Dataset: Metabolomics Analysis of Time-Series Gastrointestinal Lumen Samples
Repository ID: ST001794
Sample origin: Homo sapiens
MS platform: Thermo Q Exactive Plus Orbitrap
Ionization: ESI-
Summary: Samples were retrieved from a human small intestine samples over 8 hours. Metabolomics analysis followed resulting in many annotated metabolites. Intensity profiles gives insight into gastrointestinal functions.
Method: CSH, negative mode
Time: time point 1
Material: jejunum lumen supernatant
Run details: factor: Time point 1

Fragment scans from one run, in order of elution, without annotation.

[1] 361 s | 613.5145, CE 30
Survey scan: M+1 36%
moz = [186.1103,210.0551,288.9207,294.2779,295.2845,296.2856,480.2947,481.2984,551.5249,553.5278];
rel_int = [11,11,9,11,15,15,10,15,14,100];

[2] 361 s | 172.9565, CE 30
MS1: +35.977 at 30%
moz = [154.9458,172.9564];
rel_int = [100,20];

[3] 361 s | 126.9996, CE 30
moz = [103.8789,109.4354];
rel_int = [85,100];

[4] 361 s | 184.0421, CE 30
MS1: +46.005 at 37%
moz = [76.9684,166.0316,175.9326,184.0421];
rel_int = [4,10,2,100];

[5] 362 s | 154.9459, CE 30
moz = [70.8839,72.9914,84.9217,154.9458];
rel_int = [2,3,2,100];

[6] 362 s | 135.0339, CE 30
moz = [113.4572,115.0077];
rel_int = [100,95];

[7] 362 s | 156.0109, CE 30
moz = [78.9718,79.9796,92.0490,156.0109];
rel_int = [3,4,48,100];

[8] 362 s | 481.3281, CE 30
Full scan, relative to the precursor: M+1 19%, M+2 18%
moz = [78.1939,81.3014,89.7999,150.9522,162.8118,234.5201,289.6183];
rel_int = [82,90,95,89,94,100,94];

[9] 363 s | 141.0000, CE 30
moz = [72.8273,110.8515];
rel_int = [98,100];

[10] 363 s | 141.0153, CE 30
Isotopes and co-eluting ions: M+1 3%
moz = [98.6606,109.8350,111.5517,135.3023];
rel_int = [88,89,90,100];

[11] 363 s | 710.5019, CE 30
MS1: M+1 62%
moz = [93.1242,100.9325,115.9192,158.9749,181.8082,203.2113,219.8640,305.6681];
rel_int = [7,12,100,37,7,9,7,8];

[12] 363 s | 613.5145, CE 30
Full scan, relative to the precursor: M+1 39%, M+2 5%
moz = [108.9586,116.1056,190.2154,198.0730,481.3013,553.5302];
rel_int = [28,28,26,24,40,100];

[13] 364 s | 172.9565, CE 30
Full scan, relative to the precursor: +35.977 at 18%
moz = [154.9458,172.9565];
rel_int = [100,21];

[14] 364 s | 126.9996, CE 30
moz = [77.4267,80.8070,83.2160,85.6264,88.3720];
rel_int = [91,91,96,100,95];

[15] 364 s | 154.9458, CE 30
moz = [72.9913,81.1774,109.8275,138.4504,154.9458];
rel_int = [3,1,1,1,100];

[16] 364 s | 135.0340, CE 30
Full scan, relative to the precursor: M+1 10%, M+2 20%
moz = [70.9491,71.8928,81.8881,83.9143,100.9682,102.9386,115.9358,119.8674,128.8871];
rel_int = [97,80,88,100,81,86,95,86,92];

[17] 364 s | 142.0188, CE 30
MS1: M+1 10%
moz = [110.5829];
rel_int = [100];

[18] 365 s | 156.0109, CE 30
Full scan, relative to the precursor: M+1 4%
moz = [79.9797,92.0490,156.0110];
rel_int = [3,48,100];

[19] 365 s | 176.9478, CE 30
moz = [94.9792,156.9415,158.9380,176.9484];
rel_int = [11,100,12,15];

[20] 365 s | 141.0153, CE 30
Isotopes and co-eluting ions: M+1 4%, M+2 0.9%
moz = [99.0035,131.7876,141.0186];
rel_int = [52,55,100];

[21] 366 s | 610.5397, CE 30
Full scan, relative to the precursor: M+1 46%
moz = [131.8530,133.0561,165.0555,201.7947,268.2630,269.2478,294.2786,302.0829,346.7665,371.1860,550.5196];
rel_int = [4,4,6,6,8,6,42,5,5,5,100];

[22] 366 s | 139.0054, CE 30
moz = [70.1055,83.4423,96.9585,139.0060];
rel_int = [5,5,100,26];

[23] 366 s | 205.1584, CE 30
moz = [133.5712,181.0668,205.1584];
rel_int = [1,1,100];

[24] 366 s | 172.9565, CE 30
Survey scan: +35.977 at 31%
moz = [154.9457,172.9564];
rel_int = [100,20];

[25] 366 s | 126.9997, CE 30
moz = [82.7540,94.3843,118.5133];
rel_int = [85,77,100];

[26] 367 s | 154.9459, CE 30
moz = [72.9916,76.5461,96.3909,128.9023,141.5921,154.9458];
rel_int = [5,1,1,1,1,100];

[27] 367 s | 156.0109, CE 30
moz = [78.9716,79.9795,92.0490,156.0109];
rel_int = [4,3,49,100];

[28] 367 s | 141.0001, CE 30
moz = [98.8078];
rel_int = [100];

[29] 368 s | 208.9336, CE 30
moz = [94.8757,113.0792,127.0000,154.9465,172.9573,184.1318];
rel_int = [13,14,100,26,16,14];

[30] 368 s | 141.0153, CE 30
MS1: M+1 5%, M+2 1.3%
moz = [71.4155,91.2634];
rel_int = [100,87];

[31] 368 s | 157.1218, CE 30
moz = [75.0075,93.0528,96.9752,98.9373,113.9246,157.1219];
rel_int = [11,11,3,18,77,100];

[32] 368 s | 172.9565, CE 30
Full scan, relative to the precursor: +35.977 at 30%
moz = [154.9458,172.9564];
rel_int = [100,20];

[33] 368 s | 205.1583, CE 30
moz = [70.8116,71.7524,99.7401,201.3309,205.1585];
rel_int = [1,1,2,2,100];

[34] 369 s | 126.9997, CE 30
moz = [103.3452,106.6490];
rel_int = [100,86];

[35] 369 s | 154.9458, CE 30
moz = [72.9914,81.7622,90.4808,154.9458];
rel_int = [5,1,1,100];

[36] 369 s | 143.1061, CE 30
moz = [71.2165,77.1730,122.1784,123.2543,134.4713,143.1064];
rel_int = [50,45,45,40,40,100];

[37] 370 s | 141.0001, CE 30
moz = [81.9754,83.0319,86.0554,87.9380,97.0702,100.9049,101.1149,105.8947,114.0469,114.0578,119.8379,125.9256,138.1798];
rel_int = [77,82,78,82,81,87,87,94,83,84,100,79,85];

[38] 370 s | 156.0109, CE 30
moz = [78.9719,79.9795,92.0490,156.0109];
rel_int = [3,3,47,100];

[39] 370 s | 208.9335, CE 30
moz = [70.9594,126.9904,126.9994,154.9464,172.9566];
rel_int = [10,17,100,13,12];

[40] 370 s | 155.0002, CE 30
moz = [72.9914,74.6029,87.5342,88.2312,90.9859,96.4873,122.3263];
rel_int = [100,21,18,20,20,21,22];

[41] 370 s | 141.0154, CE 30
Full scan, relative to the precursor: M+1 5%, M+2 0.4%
moz = [109.6266,141.0193];
rel_int = [69,100];

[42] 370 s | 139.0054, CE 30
moz = [96.9585,129.7439,139.0051];
rel_int = [100,5,33];

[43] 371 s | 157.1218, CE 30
moz = [75.0071,78.0394,89.0228,93.0523,98.9375,113.0955,113.9247,157.1217];
rel_int = [11,3,3,6,17,3,58,100];

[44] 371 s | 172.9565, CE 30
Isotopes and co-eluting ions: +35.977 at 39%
moz = [154.9458,172.9564];
rel_int = [100,20];

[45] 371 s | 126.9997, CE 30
moz = [81.7741,118.9705];
rel_int = [97,100];

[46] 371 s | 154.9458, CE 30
moz = [72.9912,77.8770,104.0371,127.9759,154.9458];
rel_int = [7,1,1,1,100];

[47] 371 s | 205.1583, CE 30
moz = [70.4420,79.9174,88.7362,141.3378,175.3177,184.6024,192.5727,203.1967,205.1585];
rel_int = [1,2,1,2,2,2,2,2,100];

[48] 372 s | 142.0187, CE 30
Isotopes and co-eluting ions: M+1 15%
moz = [85.3103,94.4250,138.1202];
rel_int = [82,100,81];

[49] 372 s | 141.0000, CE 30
moz = [79.5455,89.5317];
rel_int = [97,100];

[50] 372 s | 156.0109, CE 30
moz = [79.9794,92.0490,156.0109];
rel_int = [3,49,100];

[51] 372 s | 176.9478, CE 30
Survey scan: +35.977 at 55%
moz = [94.9792,156.9414,158.9381,176.9484];
rel_int = [10,100,9,20];
